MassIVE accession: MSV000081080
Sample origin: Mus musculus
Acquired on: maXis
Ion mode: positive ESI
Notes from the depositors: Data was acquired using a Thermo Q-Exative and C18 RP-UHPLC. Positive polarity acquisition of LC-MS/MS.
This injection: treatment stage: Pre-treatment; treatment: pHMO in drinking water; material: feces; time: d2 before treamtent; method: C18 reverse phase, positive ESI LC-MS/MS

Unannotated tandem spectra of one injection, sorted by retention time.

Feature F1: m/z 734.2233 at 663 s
Moderate, 10–40 %: 158.9718, 313.2163, 361.2466, 366.2503, 395.2780, 447.3130, 453.3164, 467.3394, 540.8687, 569.4077, 598.4391, 679.4996, 687.5781, 688.1759. Major, > 40 %: 686.8401, 687.1719, 687.5056, 687.8461.

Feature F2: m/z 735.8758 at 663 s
Minor, ≤ 10 %: 366.2542, 389.2743, 395.2695, 409.2866, 409.7868, 419.2863, 438.3104, 453.8198, 460.3206, 505.3620, 511.3665, 686.8365, 687.1750, 687.5059, 687.8362, 733.0286, 733.5194. Major, > 40 %: 735.8760.

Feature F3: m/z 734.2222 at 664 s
Minor, ≤ 10 %: 438.8089, 496.3560, 688.1817. Moderate, 10–40 %: 158.9806, 273.1984, 409.2856, 447.3158, 467.3337, 467.8267, 482.3365, 482.8394, 505.3616, 511.3615, 679.5057, 687.5067, 687.8393. Major, > 40 %: 686.8388, 687.1727.

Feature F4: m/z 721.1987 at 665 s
Minor, ≤ 10 %: 117.0972, 157.1358, 233.1882, 342.2463, 373.2574, 380.2732, 389.2719, 431.7966, 433.3114, 447.3165, 505.3545, 604.9477, 605.4340, 665.4830, 701.5117, 715.9487, 719.3953. Major, > 40 %: 721.1954.

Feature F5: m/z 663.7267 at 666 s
Moderate, 10–40 %: 87.0493, 158.9718, 163.0093, 165.1100, 177.1200, 184.8947, 255.0687, 323.0548, 381.2492, 409.2934, 440.7954, 453.3296, 493.6635, 533.3725, 564.4115, 584.8500, 598.9290. Major, > 40 %: 663.7277.

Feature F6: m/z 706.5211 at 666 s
Minor, ≤ 10 %: 90.9842, 167.9525, 313.2242, 438.3101, 438.8165, 525.4097, 554.4011, 583.4242, 612.4576, 674.4660, 687.8324, 688.1729, 702.8476, 703.5190. Moderate, 10–40 %: 686.8403, 687.1707, 687.5052. Major, > 40 %: 706.5206.

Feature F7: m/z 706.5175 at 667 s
Minor, ≤ 10 %: 117.0975, 331.2285, 351.2511, 371.2570, 438.3042, 447.3082, 467.3325, 496.3488, 505.3552, 674.4816, 675.2488, 679.4912, 687.8364, 704.7576. Moderate, 10–40 %: 686.8373, 687.1688, 687.5080. Major, > 40 %: 706.5211.

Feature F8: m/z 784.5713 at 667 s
Minor, ≤ 10 %: 157.1285, 357.2458, 410.2758, 460.3476, 677.5082, 679.4990, 714.2567, 735.5407, 736.9000, 753.8304, 779.6357, 779.9411. Moderate, 10–40 %: 447.3166, 720.8723, 735.8705, 736.2130, 736.5386. Major, > 40 %: 784.5690.

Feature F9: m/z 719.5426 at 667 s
Major, > 40 %: 117.0995, 175.1452, 179.1292, 186.1328, 313.2153, 317.2082, 344.2330, 375.2576, 402.2804, 409.2889, 438.3098, 460.3195, 496.8548, 518.3641, 547.9065, 621.4406, 716.1783, 716.5234.

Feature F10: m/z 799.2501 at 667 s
Minor, ≤ 10 %: 175.1407, 206.1490, 331.2246, 345.2270, 374.2623, 435.2673, 520.3673, 577.4022, 687.1500, 687.1895, 721.5221, 722.4890, 735.5341, 737.4474, 750.2147, 769.5383, 797.6760. Major, > 40 %: 799.2478.

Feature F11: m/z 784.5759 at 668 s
Minor, ≤ 10 %: 387.7709, 410.2851, 438.2843, 439.3183, 453.3041, 460.8297, 468.3424, 496.3462, 517.3603, 584.4113, 603.4377, 720.8649, 723.5121, 735.5394, 735.8716, 736.2080, 736.5615. Major, > 40 %: 784.5753.

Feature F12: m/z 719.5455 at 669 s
Major, > 40 %: 117.0976, 175.1433, 344.2320, 373.2538, 409.2887, 433.2986, 438.3096, 460.3296, 460.8199, 489.3488, 496.3524, 505.3647, 525.8776, 563.4003, 621.4556, 679.4942, 716.1903, 716.5223.

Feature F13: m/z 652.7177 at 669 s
Moderate, 10–40 %: 215.1529, 321.2618, 378.2855, 396.2668, 460.8140, 463.3139, 467.0700, 467.3217, 481.8531, 496.3128, 520.3716, 541.8578, 567.3861, 567.4382, 574.7354, 576.3951, 641.4523. Major, > 40 %: 652.7211.

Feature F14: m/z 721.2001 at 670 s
Minor, ≤ 10 %: 186.1346, 344.2372, 373.2539, 380.2663, 409.2928, 433.3022, 438.3127, 447.3184, 460.3270, 489.8473, 491.3390, 496.3581, 518.3680, 554.3948, 621.4546, 665.4811, 679.4991. Major, > 40 %: 721.1989.

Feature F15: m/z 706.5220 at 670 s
Minor, ≤ 10 %: 115.0823, 117.0996, 351.2445, 380.2663, 380.7734, 389.2696, 409.2871, 409.7887, 438.3153, 438.8120, 467.3431, 467.8344, 496.3533, 525.3755, 563.4038, 679.4938, 686.8480. Major, > 40 %: 706.5229.

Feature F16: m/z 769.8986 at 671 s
Minor, ≤ 10 %: 152.0647, 175.1427, 186.1341, 226.9665, 438.3113, 467.8488, 503.3468, 570.1085, 621.4477, 706.1862, 708.5019, 720.7908, 720.8624, 721.8749, 722.8719. Moderate, 10–40 %: 721.2012, 721.5376. Major, > 40 %: 769.9003.

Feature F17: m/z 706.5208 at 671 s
Minor, ≤ 10 %: 186.1338, 233.1853, 371.2607, 380.2650, 380.7679, 389.2701, 409.2891, 438.3089, 438.8145, 447.3160, 467.3348, 467.8307, 496.3584, 497.3537, 525.3737, 563.4031, 679.5003. Major, > 40 %: 706.5210.

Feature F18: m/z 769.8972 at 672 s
Minor, ≤ 10 %: 330.2240, 359.2462, 387.2537, 409.2808, 447.3149, 475.8465, 482.8331, 695.4836, 720.8634, 721.8635, 722.1843, 737.5438, 750.5546, 764.3762, 766.2010. Moderate, 10–40 %: 721.1956, 721.5305. Major, > 40 %: 769.8975.

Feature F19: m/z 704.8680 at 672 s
Major, > 40 %: 117.0981, 175.1423, 313.2207, 342.2398, 351.2424, 371.2623, 389.2705, 409.2903, 409.7901, 429.3044, 438.3100, 447.3163, 467.3306, 496.3570, 554.3964, 621.4529, 679.4976, 701.5269.

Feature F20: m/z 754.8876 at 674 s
Minor, ≤ 10 %: 342.7534, 351.2464, 361.2316, 371.2612, 424.2803, 482.3369, 540.3796, 627.4513, 701.5739, 710.5099, 736.2289, 753.2134. Moderate, 10–40 %: 706.1821, 706.8524, 707.1877, 707.5287. Major, > 40 %: 706.5170, 754.8877.

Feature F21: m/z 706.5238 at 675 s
Minor, ≤ 10 %: 233.1886, 313.2186, 380.2677, 389.2713, 409.2915, 438.3133, 438.8148, 447.3202, 467.3343, 496.3575, 496.8580, 505.3649, 525.3813, 554.4037, 563.4109, 583.4355, 679.4937. Major, > 40 %: 706.5244.

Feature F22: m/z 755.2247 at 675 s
Minor, ≤ 10 %: 351.2500, 380.2637, 409.2931, 424.3044, 430.2959, 438.3176, 447.3186, 467.3336, 511.3557, 525.3808, 621.4570, 627.4498, 706.1838, 707.1879, 707.5237. Moderate, 10–40 %: 706.5246, 706.8585. Major, > 40 %: 755.2244.

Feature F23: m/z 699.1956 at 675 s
Major, > 40 %: 117.0984, 186.1318, 313.2164, 351.2449, 371.2563, 380.2670, 389.2751, 409.2903, 409.7913, 438.3139, 447.3169, 467.3357, 496.3571, 496.8611, 525.3799, 554.4010, 621.4493, 679.4844.

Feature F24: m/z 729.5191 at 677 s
Minor, ≤ 10 %: 226.9622, 244.1792, 314.2393, 351.2427, 432.9518, 569.4070, 601.7852, 642.0264, 688.9794, 705.9281, 706.7919, 707.3481, 726.2158. Moderate, 10–40 %: 707.5209. Major, > 40 %: 706.1857, 706.5242, 706.8555, 707.1894.

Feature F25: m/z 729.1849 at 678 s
Minor, ≤ 10 %: 285.0879, 335.2266, 355.0068, 538.0324, 666.2195, 705.8997, 708.2047, 725.0148, 725.8646, 726.2190, 727.4973. Moderate, 10–40 %: 707.1914, 707.5159, 707.8594, 725.5288. Major, > 40 %: 706.1801, 706.5195, 706.8525.

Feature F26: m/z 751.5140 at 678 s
Minor, ≤ 10 %: 389.2702, 453.3214, 482.3429, 496.3510, 511.3641, 540.8901, 603.4452, 705.8407, 707.8597, 749.8907. Moderate, 10–40 %: 419.2797, 424.2953, 447.3100, 707.1873, 707.5223. Major, > 40 %: 706.1863, 706.5189, 706.8548.

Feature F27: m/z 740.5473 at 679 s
Minor, ≤ 10 %: 87.0530, 117.0961, 380.2639, 409.2888, 459.8033, 467.3854, 496.8695, 505.3755, 518.3754, 525.3832, 546.7233, 554.4246, 563.4249, 576.4099, 603.4544, 720.8530, 737.2548. Major, > 40 %: 740.5468.

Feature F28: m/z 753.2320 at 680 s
Moderate, 10–40 %: 366.2454, 409.2840, 424.2934, 453.8096, 467.3313, 511.3571, 511.8665, 525.8860, 679.4930, 706.6891, 707.1884, 707.5180, 722.5128, 750.5441, 750.7823. Major, > 40 %: 706.1852, 706.5192, 706.8540.

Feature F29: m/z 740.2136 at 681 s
Minor, ≤ 10 %: 373.2546, 438.3092, 438.8121, 460.3256, 467.3424, 518.3768, 525.3963, 546.4070, 563.4025, 661.4893, 680.4853, 700.2627, 721.5559, 736.7839, 737.0643, 737.5494, 738.5417. Major, > 40 %: 740.2126.

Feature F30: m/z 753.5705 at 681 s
Minor, ≤ 10 %: 511.3612. Moderate, 10–40 %: 99.0845, 201.1458, 361.2443, 380.2615, 395.2781, 431.3092, 453.8192, 495.3500, 496.8592, 679.4899, 707.1933, 709.5306, 750.5427, 750.5797. Major, > 40 %: 706.1870, 706.5255, 706.8598.

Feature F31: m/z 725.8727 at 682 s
Minor, ≤ 10 %: 380.2657, 389.2706, 409.2898, 409.7911, 438.3154, 554.9020, 621.4598, 705.4104, 721.5254, 722.2022, 722.2902. Moderate, 10–40 %: 447.3211, 467.8493, 706.5237, 706.8523, 707.1979. Major, > 40 %: 706.1868, 725.8749.

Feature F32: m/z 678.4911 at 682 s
Moderate, 10–40 %: 322.2362, 327.2445, 333.2089, 342.7476, 373.2545, 388.7944, 389.2665, 412.9522, 424.3124, 429.3164, 431.3082, 511.8778, 577.8964, 593.9347, 606.8088, 664.4735, 672.9456. Major, > 40 %: 678.4894.

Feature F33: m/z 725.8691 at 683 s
Minor, ≤ 10 %: 351.2446, 409.2866, 438.3082, 448.3272, 467.3340, 503.3447, 505.3673, 525.3811, 612.4470, 641.4631, 657.2903, 706.8514, 707.2067, 724.0179, 724.2747. Moderate, 10–40 %: 706.1860, 706.5272. Major, > 40 %: 725.8698.

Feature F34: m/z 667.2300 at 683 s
Minor, ≤ 10 %: 255.0677, 261.1212, 261.1534, 263.0361, 263.0910, 280.9948, 359.2379, 367.2361, 496.3711, 542.0669, 641.9598, 664.4952. Moderate, 10–40 %: 157.1136, 449.3207, 459.3161, 583.9376, 632.0803. Major, > 40 %: 667.2294.

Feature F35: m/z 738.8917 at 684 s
Major, > 40 %: 322.2198, 373.2576, 431.3016, 431.7936, 433.3003, 447.3172, 460.3263, 467.8319, 497.3657, 518.3685, 518.8764, 547.4031, 679.5013, 723.5259, 735.8664, 736.5402, 736.7755, 737.0125.

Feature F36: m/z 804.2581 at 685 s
Minor, ≤ 10 %: 179.1284, 432.3092, 438.3006, 460.3103, 468.3300, 649.9769, 725.5426, 740.5393, 801.6108, 802.2413. Moderate, 10–40 %: 373.2537, 497.3470, 679.5009, 754.8750, 754.9624, 755.2169, 755.5590. Major, > 40 %: 804.2551.

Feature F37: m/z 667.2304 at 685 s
Moderate, 10–40 %: 158.9748, 166.0989, 284.8363, 389.2518, 445.3268, 455.6559, 570.4773, 583.9219, 595.3918, 612.4563, 633.0439, 643.7074, 648.0574, 655.5742, 660.0714, 662.8477, 665.1734. Major, > 40 %: 667.2303.

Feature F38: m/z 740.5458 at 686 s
Minor, ≤ 10 %: 409.2890, 409.7862, 431.2987, 433.3016, 438.3033, 439.3120, 447.3167, 460.3240, 467.3348, 489.3458, 505.3580, 525.3817, 549.3983, 622.4553, 634.4781, 721.5371, 737.5282. Major, > 40 %: 740.5443.

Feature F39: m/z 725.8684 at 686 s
Minor, ≤ 10 %: 117.0971, 175.1452, 351.2442, 351.7398, 409.2870, 409.7918, 438.3136, 447.3106, 495.3512, 496.3551, 505.3598, 554.9037, 563.4025, 583.4250, 583.9268, 706.5223, 706.8633. Major, > 40 %: 725.8690.

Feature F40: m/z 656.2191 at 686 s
Moderate, 10–40 %: 151.0924, 247.1081, 367.2386, 380.2631, 396.2641, 425.1382, 446.8066, 447.2876, 453.3225, 474.0119, 497.3443, 541.3942, 546.3781, 570.4007, 585.4018, 653.3986, 653.4501. Major, > 40 %: 656.2191.

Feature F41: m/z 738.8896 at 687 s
Major, > 40 %: 233.1938, 342.2393, 402.2842, 402.7837, 409.2939, 431.3026, 447.3187, 460.3191, 467.3300, 496.3499, 525.3790, 547.9019, 574.4245, 605.4338, 679.4939, 680.5046, 736.2089, 737.0320.

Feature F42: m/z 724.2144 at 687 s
Major, > 40 %: 186.1339, 380.2637, 389.2717, 409.2897, 409.7914, 438.3120, 447.3160, 467.3291, 467.8283, 496.3585, 496.8653, 505.3542, 525.3779, 583.4235, 679.4985, 720.8564, 721.2041, 721.5272.

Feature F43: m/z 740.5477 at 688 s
Minor, ≤ 10 %: 215.1865, 375.2549, 389.2753, 402.2785, 409.7988, 438.3082, 460.3270, 460.8220, 489.3490, 491.3502, 518.3728, 525.3884, 547.3925, 554.4016, 576.4075, 605.4274, 666.4876. Major, > 40 %: 740.5472.

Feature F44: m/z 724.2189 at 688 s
Major, > 40 %: 117.0986, 186.1334, 313.2184, 351.2412, 371.2595, 380.2661, 389.2735, 409.2910, 438.3108, 467.3325, 496.3554, 505.3644, 525.8841, 554.4014, 563.4076, 583.4222, 621.4500, 679.5032.

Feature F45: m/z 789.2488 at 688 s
Minor, ≤ 10 %: 101.1023, 172.1158, 175.0493, 179.1340, 380.2704, 453.3106, 460.3110, 496.8613, 563.3994, 723.8818, 725.5532, 726.2152, 741.2075, 783.5894. Moderate, 10–40 %: 740.2042, 740.5460, 740.8785. Major, > 40 %: 789.2468.

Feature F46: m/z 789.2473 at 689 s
Minor, ≤ 10 %: 166.1365, 203.0874, 226.9623, 366.3954, 446.7605, 446.8109, 475.3238, 534.0306, 554.3984, 719.8724, 734.8578, 740.2082, 741.2151, 741.5363, 777.8970. Moderate, 10–40 %: 740.5491, 740.8799. Major, > 40 %: 789.2501.

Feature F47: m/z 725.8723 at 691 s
Minor, ≤ 10 %: 175.1425, 380.2672, 389.2737, 409.2892, 409.7955, 429.3073, 438.3127, 447.3180, 466.3301, 467.3343, 467.8351, 496.3558, 497.3681, 525.3826, 554.4076, 621.4586, 679.4966. Major, > 40 %: 725.8723.

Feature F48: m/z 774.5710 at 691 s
Minor, ≤ 10 %: 157.1335, 357.7555, 409.2905, 460.8155, 482.8562, 510.3274, 706.5251, 726.8635, 727.2119, 739.0400, 739.5427, 767.5638, 771.3917. Moderate, 10–40 %: 725.5417, 726.2068, 726.5446. Major, > 40 %: 725.8740, 774.5724.

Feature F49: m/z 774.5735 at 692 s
Minor, ≤ 10 %: 101.1025, 336.2314, 349.2113, 417.2740, 424.2979, 445.2993, 622.4967, 726.8746, 727.2017, 736.6856, 761.8801, 768.5659, 772.5627. Moderate, 10–40 %: 725.5352, 726.2092, 726.5316. Major, > 40 %: 725.8773, 774.5731.

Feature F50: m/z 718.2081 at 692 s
Moderate, 10–40 %: 115.0873, 273.1970, 505.3669, 583.9435. Major, > 40 %: 186.1379, 351.2473, 380.2682, 389.2771, 409.2922, 409.7924, 438.3175, 447.3203, 467.3349, 467.8336, 496.3588, 496.8604, 583.4315, 621.4554.

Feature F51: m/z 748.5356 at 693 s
Minor, ≤ 10 %: 241.8408, 439.2913, 449.3146, 554.8898, 678.9828, 701.5089, 725.7792, 727.2392, 745.8804, 746.5583. Moderate, 10–40 %: 724.9590, 726.8746, 727.1963, 744.8848. Major, > 40 %: 725.5373, 725.8717, 726.2046, 726.5371.

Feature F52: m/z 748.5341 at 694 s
Minor, ≤ 10 %: 176.0824, 438.8054, 449.3311, 525.8896, 701.0925, 715.2440, 727.2032, 745.2167, 745.5397. Moderate, 10–40 %: 513.0208, 725.1191, 726.3294, 726.8773, 746.2162. Major, > 40 %: 725.5347, 725.8715, 726.2048, 726.5416.

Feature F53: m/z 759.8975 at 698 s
Minor, ≤ 10 %: 115.0789, 234.9896, 281.8558, 352.2569, 380.2651, 429.3358, 447.3150, 496.5536, 505.3592, 505.4039, 563.0681, 583.4393, 620.4599, 706.1977, 724.5203, 740.2202, 740.5416. Major, > 40 %: 759.8971.

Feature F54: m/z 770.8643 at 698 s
Moderate, 10–40 %: 115.0804, 292.1851, 294.9577, 371.2566, 386.2743, 409.2902, 438.3100, 453.3197, 483.3483, 511.3664, 725.5377, 726.8713, 727.2063, 737.5380, 767.5533. Major, > 40 %: 725.8762, 726.2038, 726.5359.

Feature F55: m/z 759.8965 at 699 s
Minor, ≤ 10 %: 115.1014, 117.0965, 119.1049, 338.1048, 389.2699, 408.7970, 409.2933, 431.3093, 489.3460, 496.3669, 518.3741, 525.3886, 526.3804, 663.4866, 664.5009, 724.8857, 739.9825. Major, > 40 %: 759.8984.

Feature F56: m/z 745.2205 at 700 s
Moderate, 10–40 %: 115.0865, 133.9930, 175.1485, 327.2454, 342.2371, 343.1498, 359.7331, 447.3324, 496.8619, 564.4334, 690.3556, 704.0018, 720.8556, 725.8750, 726.5328. Major, > 40 %: 725.5339, 726.2021, 745.2227.

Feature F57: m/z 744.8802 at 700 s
Minor, ≤ 10 %: 158.9772, 185.0825, 233.1855, 396.9387, 401.2796, 679.4961, 713.9557, 715.0288, 726.5422, 740.2537. Moderate, 10–40 %: 380.2593, 496.3562, 554.4218, 725.5300, 725.8640, 726.1997, 737.5395. Major, > 40 %: 744.8787.

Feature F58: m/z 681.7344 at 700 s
Moderate, 10–40 %: 148.9900, 231.0735, 240.1253, 287.1776, 315.2127, 343.2431, 396.7526, 402.2917, 409.7705, 426.9657, 443.1757, 445.8230, 461.2988, 526.8544, 532.6975, 548.3981, 628.4410. Major, > 40 %: 681.7383.

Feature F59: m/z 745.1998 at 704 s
Minor, ≤ 10 %: 117.0945, 157.1272, 351.2306, 389.2590, 409.7824, 447.3093, 467.3202, 467.8342, 468.3275, 496.3475, 525.3699, 553.3776, 554.3824, 679.4871, 725.5203, 726.1995, 738.5343. Major, > 40 %: 745.1997.

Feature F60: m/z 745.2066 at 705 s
Minor, ≤ 10 %: 117.0933, 157.1100, 322.2190, 351.2406, 380.2581, 389.2633, 438.3062, 438.8057, 447.3041, 496.3418, 496.8527, 505.3431, 525.3715, 554.3859, 563.3988, 583.4094, 737.5286. Major, > 40 %: 745.2060.

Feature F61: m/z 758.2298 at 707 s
Moderate, 10–40 %: 488.8355, 582.4061. Major, > 40 %: 117.0939, 233.1816, 314.1982, 380.2542, 409.2838, 438.3004, 439.3040, 460.3198, 467.3078, 496.3441, 518.3534, 525.3646, 694.6100, 723.5140, 755.2281, 755.4856.

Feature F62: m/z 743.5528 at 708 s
Major, > 40 %: 99.0836, 215.1525, 313.2160, 371.2537, 380.2561, 389.2639, 409.2800, 438.3039, 438.8007, 467.3262, 467.8276, 496.3438, 496.8519, 505.3557, 525.3667, 621.4413, 680.4979, 737.5300.

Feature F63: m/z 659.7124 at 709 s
Major, > 40 %: 90.9807, 144.1702, 262.8925, 273.2195, 282.8019, 321.0246, 331.1911, 373.2430, 381.2541, 396.2539, 408.7772, 438.8156, 473.9742, 490.8407, 518.3600, 605.4162, 629.7919, 659.7173.

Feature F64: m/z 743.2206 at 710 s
Moderate, 10–40 %: 409.7902, 438.3045, 497.3490, 554.3937, 583.4158. Major, > 40 %: 175.1393, 186.1329, 380.2593, 389.2649, 409.2836, 467.3276, 496.3473, 496.8502, 525.8739, 554.8975, 563.3959, 679.4853, 737.5336.

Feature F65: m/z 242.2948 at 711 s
Minor, ≤ 10 %: 130.9516, 133.9809, 135.9881, 170.9779, 185.2165, 187.2349, 202.8800, 210.8946, 213.0683, 225.1110. Moderate, 10–40 %: 54.9787, 100.1162, 128.1539, 143.1698, 184.2149, 186.2302. Major, > 40 %: 142.1655, 242.2927.

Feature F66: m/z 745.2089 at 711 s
Minor, ≤ 10 %: 117.0966, 157.1241, 313.2071, 409.2867, 409.7807, 438.3057, 438.8089, 447.3096, 467.3271, 496.3499, 505.3557, 525.3696, 554.9094, 563.4008, 621.4510, 679.4834, 737.5305. Major, > 40 %: 745.2086.

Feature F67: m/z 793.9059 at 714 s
Minor, ≤ 10 %: 197.1280, 319.0839, 351.2477, 380.2612, 467.3255, 496.3500, 535.3772, 655.9778, 679.4840, 729.2563, 745.6934, 745.9816. Moderate, 10–40 %: 115.0821, 744.8773, 745.5436, 745.8697. Major, > 40 %: 745.2114, 793.9060.

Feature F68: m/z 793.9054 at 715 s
Minor, ≤ 10 %: 91.9888, 186.1309, 324.0532, 395.2646, 431.3159, 444.3083, 453.3145, 576.9119, 582.4161, 742.1920, 764.9481, 788.6284. Moderate, 10–40 %: 744.8707, 745.2086, 745.5496, 745.8815, 746.2159. Major, > 40 %: 793.9065.

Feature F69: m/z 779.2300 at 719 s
Minor, ≤ 10 %: 166.0926, 186.1322, 215.1711, 273.1941, 432.3033, 438.3066, 439.1878, 517.3665, 691.9778, 725.5138, 744.0129, 772.3171, 776.3162. Moderate, 10–40 %: 223.8183, 292.1527, 373.2507, 665.4830. Major, > 40 %: 779.2292.

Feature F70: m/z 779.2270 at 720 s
Minor, ≤ 10 %: 56.0151, 165.0198, 215.1661, 267.1865, 438.8019, 467.3391, 603.4399, 711.3198, 738.8929, 776.7440. Moderate, 10–40 %: 243.1693, 375.2486, 402.2722, 460.3157, 554.3944, 663.4774, 775.2377. Major, > 40 %: 779.2317.

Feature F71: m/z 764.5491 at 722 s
Minor, ≤ 10 %: 320.9554, 342.2202, 351.2375, 364.2316, 379.7400, 389.2670, 409.7785, 465.9518, 505.3561, 563.4028, 621.4295, 740.8761. Moderate, 10–40 %: 158.9684, 390.2783, 467.3180, 744.8633, 745.2012. Major, > 40 %: 764.5487.

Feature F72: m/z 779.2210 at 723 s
Minor, ≤ 10 %: 99.0849, 115.0744, 157.1151, 301.2061, 336.9641, 380.2542, 401.2766, 438.8021, 460.3172, 491.3260, 547.3854, 576.3938, 583.9098, 606.9533, 663.9835, 665.4680, 737.5156. Major, > 40 %: 779.2234.

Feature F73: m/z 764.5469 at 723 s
Minor, ≤ 10 %: 133.0951, 232.1180, 271.7702, 325.2209, 351.2401, 351.7321, 371.2506, 409.2831, 447.3078, 467.3192, 467.8705, 525.3626, 554.3865, 563.3926, 641.9376, 721.9807, 745.5291. Major, > 40 %: 764.5451.

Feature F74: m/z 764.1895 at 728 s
Minor, ≤ 10 %: 313.1907, 351.2148, 371.2428, 389.2453, 409.2631, 447.3037, 466.3143, 467.3083, 496.3350, 496.8294, 525.3515, 525.8409, 554.3743, 583.3931, 583.9117, 679.4538, 737.4919. Major, > 40 %: 764.1880.
